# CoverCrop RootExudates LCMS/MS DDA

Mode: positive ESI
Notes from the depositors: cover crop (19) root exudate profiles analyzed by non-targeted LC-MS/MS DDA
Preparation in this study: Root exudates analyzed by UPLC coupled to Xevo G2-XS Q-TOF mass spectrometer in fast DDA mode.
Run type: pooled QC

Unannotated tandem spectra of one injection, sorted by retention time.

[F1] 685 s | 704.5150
strong (>30%): 563.501 564.528
medium (5-30%): 151.135 313.274 367.165 509.380 564.503 600.351 605.424 645.449

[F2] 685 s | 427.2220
strong (>30%): 305.893 315.121 315.135 387.227 427.225
medium (5-30%): 135.046 167.097 301.136 314.919 316.162

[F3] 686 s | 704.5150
strong (>30%): 563.507 564.511
medium (5-30%): 419.287 427.267 564.496 643.451 652.398 670.932 684.082 704.515

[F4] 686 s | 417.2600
strong (>30%): 129.018 185.080
medium (5-30%): 111.003 111.008 139.000 185.090
weak (<5%): 81.071 161.074 194.158 393.872

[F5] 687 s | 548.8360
strong (>30%): 548.842
medium (5-30%): 241.068 263.203 366.265 409.313 433.102 435.333 447.416 465.291 502.265

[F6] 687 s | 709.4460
strong (>30%): 348.295 398.391 417.304 451.245 481.277 484.277 508.284 510.309 533.335 622.133

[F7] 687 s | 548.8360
strong (>30%): 116.997 254.147 377.314 431.283 435.357 449.337 487.453 489.366 531.401 540.805

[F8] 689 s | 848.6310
strong (>30%): 848.629
medium (5-30%): 177.118 195.045 221.143 267.195 305.219 521.262 530.324 723.007 834.904

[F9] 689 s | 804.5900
strong (>30%): 89.063 133.087 177.115 221.141 787.588 788.594
medium (5-30%): 353.247 528.009 621.250 789.607

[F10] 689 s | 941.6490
strong (>30%): 941.658
medium (5-30%): 199.132 207.071 246.125 341.106 468.824 613.322 754.472 799.952 896.558

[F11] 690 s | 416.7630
strong (>30%): 109.099 109.103 119.084 265.205 275.276 313.302 314.220 356.206 399.245 400.405

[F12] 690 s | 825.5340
strong (>30%): 825.540
medium (5-30%): 397.272 649.365
weak (<5%): 505.765 510.969 539.317 601.473 744.327 807.685 811.178

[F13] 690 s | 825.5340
strong (>30%): 825.536
medium (5-30%): 140.071 333.291 543.236 667.195 763.885 780.541 784.487 798.444 808.417

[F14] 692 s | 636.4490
strong (>30%): 237.154 393.098 403.330 525.175 547.433 549.364 577.312 581.238 581.255 609.378

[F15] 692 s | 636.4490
strong (>30%): 581.242
medium (5-30%): 96.085 129.095 277.224 283.155 397.240 525.192 581.222 582.245 618.469

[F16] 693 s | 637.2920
strong (>30%): 581.239 581.259
medium (5-30%): 100.118 500.469 525.183 565.360 571.777 582.249 611.355 637.302

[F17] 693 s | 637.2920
strong (>30%): 581.242
medium (5-30%): 311.110 393.077 525.178 525.204 526.187 582.244 582.262 619.332
weak (<5%): 466.368

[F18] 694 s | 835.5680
strong (>30%): 835.578
medium (5-30%): 351.204 801.373
weak (<5%): 110.026 123.049 191.073 193.118 223.099 449.226 811.537

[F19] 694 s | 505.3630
strong (>30%): 84.019 147.071 181.028 333.281 360.105 364.330 383.122 400.982 442.333 445.371

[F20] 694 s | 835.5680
strong (>30%): 835.559
medium (5-30%): 119.955 507.337 523.405 539.402 568.812 657.373 666.122 692.363 797.900

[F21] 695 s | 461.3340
strong (>30%): 373.348 390.334 443.349
medium (5-30%): 120.998 138.067 374.348 374.362 399.343 399.366 444.357

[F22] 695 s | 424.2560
strong (>30%): 81.073 85.104 135.114 192.951 193.001 268.192 342.229 383.193 383.259
medium (5-30%): 156.039

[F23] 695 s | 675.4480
strong (>30%): 62.990 179.105 193.124 291.185 337.121 364.221 503.384 593.306 607.329 613.494

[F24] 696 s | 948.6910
strong (>30%): 101.061 233.176 845.361 948.687
medium (5-30%): 159.090 217.141 275.177 349.263 391.277 932.667

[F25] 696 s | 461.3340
strong (>30%): 373.347 443.353
medium (5-30%): 262.125 374.346 390.335 399.354 400.361 420.262 444.353
weak (<5%): 399.374

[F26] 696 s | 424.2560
strong (>30%): 141.080 343.142 349.192 383.174 383.206 383.240
medium (5-30%): 223.129 239.156 304.271 379.210

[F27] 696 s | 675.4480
strong (>30%): 675.451
medium (5-30%): 163.077 289.139 309.109 365.154 513.442 535.471 596.383 616.475 623.472

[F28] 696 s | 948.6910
strong (>30%): 101.060 948.677
medium (5-30%): 159.104 217.143 333.228 450.329 643.588 882.137 902.479 931.654

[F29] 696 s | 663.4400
strong (>30%): 663.435
medium (5-30%): 250.188 396.287 436.167 447.352 469.165 485.370 544.476 551.301 645.377

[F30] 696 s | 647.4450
strong (>30%): 647.453
medium (5-30%): 310.154 403.339 566.388
weak (<5%): 136.056 141.977 219.181 257.199 587.428 612.411

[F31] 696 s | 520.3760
strong (>30%): 235.122 359.202 438.161 446.339 452.393 459.393 462.360 463.375 479.247 520.374

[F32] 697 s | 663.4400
strong (>30%): 209.087 223.100 473.262 538.182 549.404 569.178 582.217 603.433 619.407 645.476

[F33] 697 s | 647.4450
strong (>30%): 184.020 261.037 291.214 310.158 375.303 566.417
medium (5-30%): 293.139 308.150 565.401 585.508

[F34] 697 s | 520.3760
strong (>30%): 259.117 262.191 368.274 373.308 389.321 419.359 459.402 460.375 462.364 520.377

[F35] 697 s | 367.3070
strong (>30%): 95.091 109.101 133.104 145.104 147.113 149.137 161.136 213.163 241.196 301.146

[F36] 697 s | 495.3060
strong (>30%): 427.318 427.333
medium (5-30%): 137.061 231.106 359.226 369.980 413.202 427.293 428.322 455.316

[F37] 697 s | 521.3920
strong (>30%): 301.235 433.411 481.336 521.388
medium (5-30%): 151.082 198.227 310.255 459.381 481.284 481.311

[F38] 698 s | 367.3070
strong (>30%): 95.087 105.068 109.100 159.112 159.123 173.137 175.149 215.177 271.240 350.230

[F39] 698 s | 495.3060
strong (>30%): 179.092 413.214 427.313 427.331 455.313 490.520
medium (5-30%): 89.061 123.117 151.041 389.255

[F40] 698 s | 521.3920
strong (>30%): 371.261 439.277 459.428 475.210 481.327 481.354 503.388 521.388
medium (5-30%): 209.116 504.444

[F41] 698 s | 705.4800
strong (>30%): 564.515
medium (5-30%): 190.121 335.098 355.743 427.204 429.315 452.300 519.400 564.487 643.504

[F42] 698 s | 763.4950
strong (>30%): 80.954 277.181 325.281 632.617 647.500 689.463 714.566 728.461 745.334 746.483

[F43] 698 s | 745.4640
strong (>30%): 84.095 201.106 374.058 484.323 544.850 545.380 547.881 575.450 631.473 677.356

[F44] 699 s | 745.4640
strong (>30%): 745.464
medium (5-30%): 401.226 514.875 532.336 544.295 601.314 617.403 657.494 697.644 710.438

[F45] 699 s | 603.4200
strong (>30%): 141.091 233.116 322.970 325.285 412.225 472.326 472.396 474.434 531.329 563.330

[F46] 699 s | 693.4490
strong (>30%): 693.446
medium (5-30%): 109.102 266.850 343.295 465.148 598.467 599.189 617.270 650.386 657.484

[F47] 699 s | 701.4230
strong (>30%): 133.087 173.135 203.097 282.226 284.284 545.458 586.325 632.336 658.915 683.492

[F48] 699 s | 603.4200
strong (>30%): 83.089 263.125 264.193 277.153 289.180 333.179 359.296 389.261 400.295 474.291

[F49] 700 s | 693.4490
strong (>30%): 693.457
medium (5-30%): 111.010 260.171 305.029 387.979 415.322 491.358 533.429 552.508 633.491

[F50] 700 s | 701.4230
strong (>30%): 701.422
medium (5-30%): 322.996 399.185 428.289 456.321 530.708 577.172 577.696 629.398 675.396

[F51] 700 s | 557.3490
strong (>30%): 117.091 190.124 254.826 295.157 306.156 378.302 441.329 470.378 474.305 517.397

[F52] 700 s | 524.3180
strong (>30%): 95.093 121.099 155.143 177.172 223.155 422.161 441.334 446.384 468.274 479.305

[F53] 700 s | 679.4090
strong (>30%): 89.065 164.965 361.290 369.227 407.355 443.363 505.279 631.376 636.583 661.007

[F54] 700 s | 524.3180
strong (>30%): 101.120 149.136 219.099 327.153 340.355 361.207 383.703 385.845 399.192 483.259

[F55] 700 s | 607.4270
strong (>30%): 233.909 303.194 351.197 414.909 479.070 520.277 538.418 548.399 563.546 589.500

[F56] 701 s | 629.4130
strong (>30%): 629.404
medium (5-30%): 134.091 335.246 395.308 455.308 475.419 508.161 569.481 594.387 612.430

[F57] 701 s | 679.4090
strong (>30%): 433.381 639.427 665.009 679.402
medium (5-30%): 175.014 232.164 507.346 617.511 639.962 646.393

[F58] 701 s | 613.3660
strong (>30%): 89.057 133.090 195.138 233.087 413.243
medium (5-30%): 111.046 176.025 284.257 313.281 445.307

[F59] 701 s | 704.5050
strong (>30%): 563.507
medium (5-30%): 564.506 674.471
weak (<5%): 111.119 152.089 265.161 349.199 549.737 645.487 647.498

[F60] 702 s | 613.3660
strong (>30%): 95.089 133.084 285.197 313.214 394.165 418.252
medium (5-30%): 109.067 282.040 327.163 553.362

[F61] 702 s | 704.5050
strong (>30%): 563.505
medium (5-30%): 563.543 564.498 564.514 696.987
weak (<5%): 325.282 336.157 546.363 569.430 601.902

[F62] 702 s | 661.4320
strong (>30%): 137.066 205.089 249.124 388.299 416.930 433.358 499.277 533.434 559.463 561.389

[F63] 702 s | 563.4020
strong (>30%): 257.184 441.797 441.817 491.445 501.432
medium (5-30%): 181.081 446.386 463.374 505.386 506.400

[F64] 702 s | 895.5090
strong (>30%): 895.504
medium (5-30%): 133.107
weak (<5%): 206.146 413.238 552.480 623.780 730.759 788.897 809.441 827.113

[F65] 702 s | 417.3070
strong (>30%): 377.259 417.302
medium (5-30%): 149.026 190.990 200.160 201.169 227.161 277.230 320.266 336.222

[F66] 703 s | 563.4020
strong (>30%): 123.120 331.296 352.180 441.806 449.367
medium (5-30%): 125.018 329.322 342.704 525.029 546.320

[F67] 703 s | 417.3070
strong (>30%): 135.083 135.098 149.143 153.057 265.063 307.079 331.268 341.252 359.309 361.310

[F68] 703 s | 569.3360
strong (>30%): 87.046 133.082 183.142 251.199 283.182 415.358 427.216 443.182 507.451 515.446

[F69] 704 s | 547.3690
strong (>30%): 123.048 228.218 265.115 267.202 307.210 447.359 485.405 529.434
medium (5-30%): 529.551 537.860

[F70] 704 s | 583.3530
strong (>30%): 365.251 583.357
medium (5-30%): 71.091 137.106 283.273 292.089 357.287 450.232 516.410 552.388

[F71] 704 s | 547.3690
strong (>30%): 109.097 153.080 178.099 249.186 267.036 292.146 328.188 361.284 487.370 489.395

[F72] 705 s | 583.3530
strong (>30%): 89.061 106.078 111.118 124.050 150.144 191.080 257.092 443.402 476.013 541.354

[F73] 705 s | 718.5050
strong (>30%): 577.521
medium (5-30%): 354.240 453.120 488.592 530.968 572.824 578.498 578.516 607.399 658.514

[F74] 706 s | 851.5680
strong (>30%): 851.564
medium (5-30%): 471.237 587.389 690.053 845.780
weak (<5%): 218.132 471.403 513.071 700.263 779.635

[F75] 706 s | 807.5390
strong (>30%): 807.545
medium (5-30%): 604.438
weak (<5%): 368.180 481.698 525.763 553.990 589.468 635.968 767.466 771.534

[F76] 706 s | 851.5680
strong (>30%): 851.571
weak (<5%): 210.062 467.959 520.416 540.888 567.217 626.454 710.539 770.995 833.760

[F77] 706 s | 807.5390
strong (>30%): 807.549
medium (5-30%): 297.188
weak (<5%): 331.241 390.315 532.880 594.387 693.459 701.476 733.534 762.484

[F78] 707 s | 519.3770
strong (>30%): 519.384
medium (5-30%): 161.134 379.299 417.345 431.383 445.304 455.439 462.367 501.386 502.403

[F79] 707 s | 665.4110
strong (>30%): 237.116 267.164 366.150 477.322 494.784 510.371 533.396 549.357 629.350 649.354

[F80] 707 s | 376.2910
strong (>30%): 138.092
medium (5-30%): 83.091 107.088 139.092 139.107 205.133 254.169 292.214 295.143 359.182

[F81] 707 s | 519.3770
strong (>30%): 419.360 457.373 457.410 479.316 501.378
medium (5-30%): 149.100 205.048 424.264 458.393 502.405

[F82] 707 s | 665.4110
strong (>30%): 665.418
medium (5-30%): 281.254 434.282 477.310 491.422 523.462 535.376 540.147 605.392 657.041

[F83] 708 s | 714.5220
strong (>30%): 283.268
medium (5-30%): 177.129 214.174 309.288 369.115 562.270 655.401 673.857 697.528 714.528

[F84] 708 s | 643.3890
strong (>30%): 410.266 581.972 643.390
medium (5-30%): 59.048 123.089 249.224 306.136 583.448 585.417 586.447

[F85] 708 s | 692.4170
strong (>30%): 551.506 692.420
medium (5-30%): 221.118 251.092 309.283 392.265 401.355 579.373 627.927 674.446

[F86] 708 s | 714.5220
strong (>30%): 283.262 284.267 284.285
medium (5-30%): 283.274 311.302 401.146 570.406 653.979 679.511 693.432

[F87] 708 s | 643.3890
strong (>30%): 123.093 300.870 309.198 317.185 456.333 487.267 520.298 583.441 590.419 614.422

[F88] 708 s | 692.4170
strong (>30%): 692.426
medium (5-30%): 239.226 400.315 441.170 551.489 551.510 589.430 660.275
weak (<5%): 211.030 623.410

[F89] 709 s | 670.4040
strong (>30%): 283.260 284.266 670.409
medium (5-30%): 133.087 178.173 309.282 545.439 573.392 589.179 610.986

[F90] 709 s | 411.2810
strong (>30%): 185.142 242.105 247.058 411.278
medium (5-30%): 71.092 119.087 147.084 201.137 358.283 371.240

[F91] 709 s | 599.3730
strong (>30%): 599.382
medium (5-30%): 80.054 123.084 277.154 306.193 417.299 581.572
weak (<5%): 131.072 151.157 221.125

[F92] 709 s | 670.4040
strong (>30%): 283.267
medium (5-30%): 156.050 247.133 270.237 273.110 284.267 284.277 393.200 431.244 624.372

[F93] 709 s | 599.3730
strong (>30%): 109.072 133.094 135.100 169.058 309.276 316.300 515.376 518.178 533.009 563.448

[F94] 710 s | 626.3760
strong (>30%): 133.090 283.263 283.274
medium (5-30%): 284.269 284.292 413.325 477.140 585.276 586.329 590.389

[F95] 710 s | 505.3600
strong (>30%): 89.059 99.088 109.062 203.069 417.382 445.367 446.380 447.349 459.367 488.431

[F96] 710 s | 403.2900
strong (>30%): 363.268 388.065 403.286
medium (5-30%): 137.127 141.134 183.109 263.062 277.100 368.206 395.794

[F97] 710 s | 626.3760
strong (>30%): 283.260 283.276
medium (5-30%): 226.187 254.126 301.071 331.184 332.188 356.177 585.711 586.287

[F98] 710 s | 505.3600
strong (>30%): 123.092 263.174 389.306 445.364 445.384 487.356
medium (5-30%): 101.064 319.257 420.150 487.378

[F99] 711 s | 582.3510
strong (>30%): 230.167 244.123 282.288 283.252 283.266 284.270 295.149
medium (5-30%): 155.072 158.995 509.456

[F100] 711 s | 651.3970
strong (>30%): 123.082 284.209 295.259 332.120 338.242 379.248 483.372 492.348 628.405 634.583
